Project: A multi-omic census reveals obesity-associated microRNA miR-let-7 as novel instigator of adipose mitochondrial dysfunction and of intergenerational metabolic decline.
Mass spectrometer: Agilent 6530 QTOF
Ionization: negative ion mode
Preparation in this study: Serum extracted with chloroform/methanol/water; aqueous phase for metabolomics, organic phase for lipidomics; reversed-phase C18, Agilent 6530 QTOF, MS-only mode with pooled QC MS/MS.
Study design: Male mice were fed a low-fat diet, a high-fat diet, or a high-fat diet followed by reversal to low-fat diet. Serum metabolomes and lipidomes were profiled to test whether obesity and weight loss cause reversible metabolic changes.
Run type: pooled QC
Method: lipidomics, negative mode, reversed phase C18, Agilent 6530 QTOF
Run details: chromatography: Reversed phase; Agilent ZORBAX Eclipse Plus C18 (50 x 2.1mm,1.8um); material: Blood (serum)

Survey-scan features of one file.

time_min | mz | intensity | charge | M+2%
14.04 | 171.099 | 1.3e3 | - | -
14.05 | 384.175 | 1.2e3 | - | -
14.05 | 979.002 | 1.1e3 | - | -
14.06 | 311.166 | 2.0e3 | - | -
14.06 | 155.031 | 1.7e3 | - | -
14.06 | 270.092 | 1.3e3 | - | -
14.06 | 370.021 | 1.2e3 | - | -
14.06 | 568.013 | 1.2e3 | - | -
14.07 | 447.031 | 3.1e3 | - | -
14.07 | 449.020 | 1.5e3 | - | -
14.07 | 827.029 | 1.3e3 | - | -
14.07 | 446.202 | 1.2e3 | - | -
14.07 | 139.011 | 1.1e3 | - | -
14.07 | 1061.000 | 1.1e3 | 1 | -
14.07 | 176.987 | 1.1e3 | - | -
14.08 | 977.020 | 1.3e3 | - | -
14.08 | 777.023 | 1.3e3 | - | -
14.08 | 299.142 | 1.2e3 | - | -
14.08 | 1021.001 | 1.2e3 | - | -
14.08 | 882.023 | 1.1e3 | - | -
14.09 | 203.035 | 1.8e3 | - | -
14.09 | 322.988 | 1.1e3 | - | -
14.09 | 1038.030 | 1.1e3 | - | -
14.10 | 792.860 | 1.5e3 | - | -
14.10 | 656.886 | 1.1e3 | - | -
14.10 | 384.937 | 1.1e3 | - | -
14.10 | 547.018 | 1.2e3 | - | -
14.10 | 404.991 | 1.2e3 | - | -
14.10 | 715.320 | 1.1e3 | - | -
14.11 | 241.095 | 1.4e3 | - | -
14.11 | 947.023 | 1.4e3 | - | -
14.11 | 560.994 | 1.2e3 | - | -
14.11 | 294.180 | 1.1e3 | - | -
14.12 | 1031.012 | 1.1e3 | - | -
14.13 | 1103.003 | 1.1e3 | - | -
14.14 | 551.221 | 2.8e3 | - | -
14.14 | 309.175 | 1.3e3 | - | -
14.14 | 1046.013 | 1.1e3 | - | -
14.14 | 101.002 | 2.7e3 | - | -
14.14 | 422.128 | 1.5e3 | - | -
14.14 | 775.017 | 1.4e3 | - | -
14.14 | 370.011 | 1.2e3 | - | -
14.14 | 941.013 | 1.1e3 | - | -
14.15 | 283.034 | 2.8e3 | - | -
14.16 | 859.019 | 1.2e3 | - | -
14.18 | 799.046 | 1.8e3 | - | -
14.18 | 410.315 | 1.3e3 | - | -
14.18 | 327.116 | 1.2e3 | - | -
14.18 | 456.029 | 1.1e3 | - | -
14.18 | 1094.989 | 1.1e3 | - | -
14.19 | 422.132 | 1.5e3 | - | -
14.19 | 383.013 | 1.2e3 | - | -
14.19 | 384.178 | 1.1e3 | - | -
14.19 | 356.967 | 1.3e3 | - | -
14.19 | 465.015 | 1.3e3 | - | -
14.19 | 170.009 | 1.2e3 | - | -
14.19 | 404.997 | 1.1e3 | - | -
14.20 | 241.095 | 1.5e3 | - | -
14.21 | 253.217 | 1.9e3 | - | -
14.21 | 1003.029 | 1.3e3 | - | -
14.21 | 1176.986 | 1.1e3 | - | -
14.22 | 446.982 | 2.8e3 | - | -
14.22 | 449.027 | 1.6e3 | - | -
14.22 | 169.065 | 1.2e3 | - | -
14.22 | 938.001 | 1.1e3 | - | -
14.24 | 390.007 | 2.8e3 | - | -
14.24 | 693.004 | 2.4e3 | - | -
14.24 | 814.995 | 1.6e3 | - | -
14.24 | 327.112 | 1.2e3 | - | -
14.24 | 181.071 | 1.2e3 | - | -
14.25 | 374.027 | 1.1e3 | - | -
14.26 | 321.004 | 2.9e3 | - | -
14.27 | 692.000 | 1.5e3 | - | -
14.27 | 531.015 | 1.4e3 | - | -
14.27 | 341.112 | 1.4e3 | - | -
14.27 | 991.019 | 1.1e3 | - | -
14.27 | 384.177 | 1.1e3 | - | -
14.28 | 198.044 | 1.2e3 | - | -
14.28 | 171.096 | 1.1e3 | - | -
14.29 | 1031.021 | 1.2e3 | - | -
14.30 | 227.204 | 1.4e3 | - | -
14.31 | 520.967 | 1.8e3 | - | -
14.31 | 233.034 | 1.1e3 | - | -
14.32 | 551.216 | 3.0e3 | - | -
14.32 | 289.025 | 1.6e3 | - | -
14.32 | 523.331 | 1.2e3 | - | -
14.33 | 253.033 | 2.3e3 | - | -
14.33 | 203.104 | 1.4e3 | - | -
14.34 | 309.174 | 1.5e3 | - | -
14.34 | 142.119 | 1.4e3 | - | -
14.34 | 448.033 | 1.1e3 | - | -
14.34 | 1045.020 | 1.1e3 | - | -
14.34 | 212.099 | 1.1e3 | - | -
14.35 | 815.001 | 1.3e3 | - | -
14.35 | 169.061 | 1.1e3 | - | -
14.36 | 179.065 | 1.3e3 | - | -
14.36 | 195.084 | 1.3e3 | - | -
14.36 | 200.974 | 1.1e3 | - | -
14.36 | 1176.992 | 1.1e3 | - | -
14.37 | 401.133 | 1.2e3 | - | -
14.38 | 650.994 | 1.6e3 | - | -
14.38 | 334.013 | 1.2e3 | - | -
14.39 | 308.002 | 2.0e3 | - | -
14.39 | 594.975 | 1.4e3 | - | -
14.40 | 1183.011 | 1.5e3 | - | -
14.40 | 792.864 | 1.2e3 | - | -
14.41 | 301.009 | 1.5e3 | - | -
14.43 | 99.008 | 1.2e3 | - | -
14.44 | 1183.006 | 1.2e3 | - | -
14.47 | 322.990 | 1.1e3 | - | -
